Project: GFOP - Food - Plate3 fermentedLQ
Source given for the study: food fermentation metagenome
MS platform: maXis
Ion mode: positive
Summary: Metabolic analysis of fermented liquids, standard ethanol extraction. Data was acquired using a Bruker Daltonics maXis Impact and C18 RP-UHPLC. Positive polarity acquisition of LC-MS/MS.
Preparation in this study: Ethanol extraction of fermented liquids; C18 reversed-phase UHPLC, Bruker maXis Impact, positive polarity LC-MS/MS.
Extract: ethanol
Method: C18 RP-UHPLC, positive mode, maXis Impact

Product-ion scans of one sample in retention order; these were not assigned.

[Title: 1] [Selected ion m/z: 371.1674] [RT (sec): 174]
"m/z","Intensität (%)"
"371.1664","100"
"221.0352","28"
"277.0593","23"
"203.0224","20"
"185.0100","15"
"239.0429","6"
"301.1241","6"
"177.0556","5"
"149.0117","4"

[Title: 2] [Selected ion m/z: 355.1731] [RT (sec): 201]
"m/z","Intensität (%)"
"355.1737","100"
"120.0800","8"
"203.0537","6"
"264.1286","6"
"158.9958","5"
"320.1456","5"
"91.0537","5"

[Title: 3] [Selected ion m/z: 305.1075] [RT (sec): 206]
"m/z","Intensität (%)"
"114.0082","100"
"128.0237","73"
"142.0394","62"
"154.0212","60"
"140.0052","50"
"168.0365","49"
"210.0654","38"
"196.0498","32"
"182.0341","28"
"126.0080","24"
"208.9968","19"
"119.0186","16"
"105.0035","16"
"133.0344","15"
"149.0104","15"
"237.0284","14"
"190.9869","10"
"219.0181","9"
"145.0166","9"
"172.9767","9"
"191.0271","8"
"127.0156","7"
"163.0255","7"
"131.0000","6"
"177.0240","6"
"159.0327","6"
"142.0030","6"
"173.0145","6"

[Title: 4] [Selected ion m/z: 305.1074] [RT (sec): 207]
"m/z","Intensität (%)"
"114.0080","100"
"128.0232","77"
"154.0208","59"
"142.0393","56"
"140.0054","53"
"168.0361","48"
"210.0652","42"
"196.0499","30"
"182.0343","27"
"105.0030","22"
"126.0079","21"
"208.9972","19"
"133.0339","15"
"119.0185","15"
"190.9874","15"
"149.0101","15"
"237.0286","12"
"191.0243","9"
"172.9767","9"
"117.0039","8"
"130.9999","8"
"173.0118","8"
"219.0178","7"
"145.0161","7"
"123.0133","7"
"127.0150","7"
"227.0085","5"
"177.0245","5"

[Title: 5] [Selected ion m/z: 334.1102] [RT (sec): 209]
"m/z","Intensität (%)"
"149.0604","100"
"105.0346","29"
"188.0335","27"
"128.0232","25"
"142.0385","22"
"239.0672","21"
"202.0503","20"
"147.0125","20"
"114.0086","14"
"150.0620","13"
"174.0193","12"
"133.0134","12"
"146.0052","11"
"160.0208","10"
"191.0246","9"
"124.0098","9"
"175.0418","8"
"160.0042","8"
"237.0288","7"
"161.0293","7"
"179.0271","6"
"137.0000","6"
"151.0102","6"
"193.0430","6"
"190.9884","5"
"208.9935","5"
"111.0041","5"
"143.0058","5"

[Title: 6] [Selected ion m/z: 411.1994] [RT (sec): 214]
"m/z","Intensität (%)"
"409.1826","100"
"411.1980","89"
"213.0733","11"
"218.1185","8"
"247.1285","6"

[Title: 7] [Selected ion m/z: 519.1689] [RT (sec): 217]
"m/z","Intensität (%)"
"271.0790","100"
"272.0796","12"
"517.2291","11"
"163.0747","10"
"273.1305","9"
"137.0583","7"
"189.0911","6"
"207.1012","5"
"219.1032","5"
"133.1006","4"
"269.1351","4"
"161.0587","4"
"267.1269","4"
"273.0831","3"
"287.1288","3"
"131.0472","3"

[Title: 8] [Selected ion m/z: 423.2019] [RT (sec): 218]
"m/z","Intensität (%)"
"423.2036","100"
"405.1904","7"
"149.0140","7"
"233.0786","6"
"131.0030","5"
"380.2217","2"
"213.0733","2"
"183.0085","2"
"221.1324","2"

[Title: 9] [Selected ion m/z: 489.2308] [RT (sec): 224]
"m/z","Intensität (%)"
"487.2133","100"
"489.2297","96"
"335.0944","22"
"487.1201","5"
"337.1033","5"

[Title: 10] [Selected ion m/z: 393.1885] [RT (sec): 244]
"m/z","Intensität (%)"
"393.1893","100"
"229.0852","15"
"135.0443","4"
"230.0932","3"

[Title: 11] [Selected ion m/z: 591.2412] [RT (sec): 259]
"m/z","Intensität (%)"
"591.2428","100"
"337.1072","26"
"279.1603","21"
"365.1192","11"
"204.0794","8"
"277.1400","5"
"185.0471","4"
"338.1019","4"
"201.0386","4"

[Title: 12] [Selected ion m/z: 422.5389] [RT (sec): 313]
"m/z","Intensität (%)"
"131.0021","100"
"149.0142","91"
"167.0220","69"
"185.0424","28"
"134.9972","23"
"221.0326","22"
"233.0791","22"

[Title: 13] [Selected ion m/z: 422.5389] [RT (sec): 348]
"m/z","Intensität (%)"
"131.0008","100"
"167.0230","51"
"149.0132","48"
"152.9997","18"
"221.0367","18"

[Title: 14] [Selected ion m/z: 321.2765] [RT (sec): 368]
"m/z","Intensität (%)"
"209.1510","100"
"210.1537","12"
"321.2746","11"
"131.0039","5"
"139.0738","4"
"209.0977","4"
"167.0201","4"
"149.0110","4"

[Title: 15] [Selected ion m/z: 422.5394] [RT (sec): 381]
"m/z","Intensität (%)"
"149.0129","100"
"131.0023","80"
"167.0235","24"
"415.9731","15"

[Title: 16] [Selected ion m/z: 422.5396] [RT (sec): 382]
"m/z","Intensität (%)"
"149.0131","100"
"131.0019","90"
"167.0228","26"
"393.9697","17"
"413.9719","16"
"180.9897","13"

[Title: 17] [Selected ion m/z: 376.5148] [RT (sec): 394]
"m/z","Intensität (%)"
"149.0604","100"
"105.0333","19"
"150.0647","8"
"215.0226","4"

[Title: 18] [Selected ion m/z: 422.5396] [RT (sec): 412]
"m/z","Intensität (%)"
"149.0128","100"
"131.0011","66"
"167.0220","42"
"393.9760","23"
"112.9937","20"
"317.9973","18"
"391.9774","16"

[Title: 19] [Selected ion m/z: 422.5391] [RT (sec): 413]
"m/z","Intensität (%)"
"149.0112","100"
"131.0030","68"
"167.0234","48"
"98.9750","23"
"180.9914","20"

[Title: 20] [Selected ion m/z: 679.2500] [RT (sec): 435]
"m/z","Intensität (%)"
"365.1371","100"
"337.1051","49"
"366.1388","19"
"338.1076","11"
"367.1434","4"
"622.0231","3"

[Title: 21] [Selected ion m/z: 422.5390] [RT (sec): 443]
"m/z","Intensität (%)"
"149.0115","100"
"131.0023","80"
"167.0238","53"
"112.9926","33"
"331.9530","32"
"393.9706","25"
"297.9900","24"
"128.9866","22"
"321.1465","20"
"98.9775","19"

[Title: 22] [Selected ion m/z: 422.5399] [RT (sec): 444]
"m/z","Intensität (%)"
"131.0022","100"
"149.0128","98"
"167.0219","42"
"393.9678","30"
"98.9761","27"
"180.9884","23"

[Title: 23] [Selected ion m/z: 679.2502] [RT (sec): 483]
"m/z","Intensität (%)"
"365.1364","100"
"337.1035","47"
"366.1418","16"
"338.1086","15"

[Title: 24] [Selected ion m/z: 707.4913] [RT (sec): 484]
"m/z","Intensität (%)"
"707.4913","100"
"365.1369","16"

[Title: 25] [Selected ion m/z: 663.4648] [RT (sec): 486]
"m/z","Intensität (%)"
"663.4652","100"
"622.0205","10"

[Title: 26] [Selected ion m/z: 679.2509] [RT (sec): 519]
"m/z","Intensität (%)"
"365.1364","100"
"337.1048","53"
"366.1391","31"
"338.1090","10"
"203.0547","6"
"367.1396","4"

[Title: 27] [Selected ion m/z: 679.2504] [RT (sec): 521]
"m/z","Intensität (%)"
"365.1358","100"
"337.1076","46"
"366.1388","19"
"338.1074","11"
"203.0517","4"

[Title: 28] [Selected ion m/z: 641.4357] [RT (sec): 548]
"m/z","Intensität (%)"
"641.4322","100"
"337.1064","9"

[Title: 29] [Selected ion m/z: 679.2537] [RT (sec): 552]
"m/z","Intensität (%)"
"365.1376","100"
"337.1067","59"
"366.1382","21"
"338.1060","10"
"367.1424","6"
"203.0544","3"

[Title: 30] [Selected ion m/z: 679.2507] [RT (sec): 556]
"m/z","Intensität (%)"
"365.1363","100"
"337.1053","47"
"366.1378","21"
"338.1081","7"
"203.0523","3"
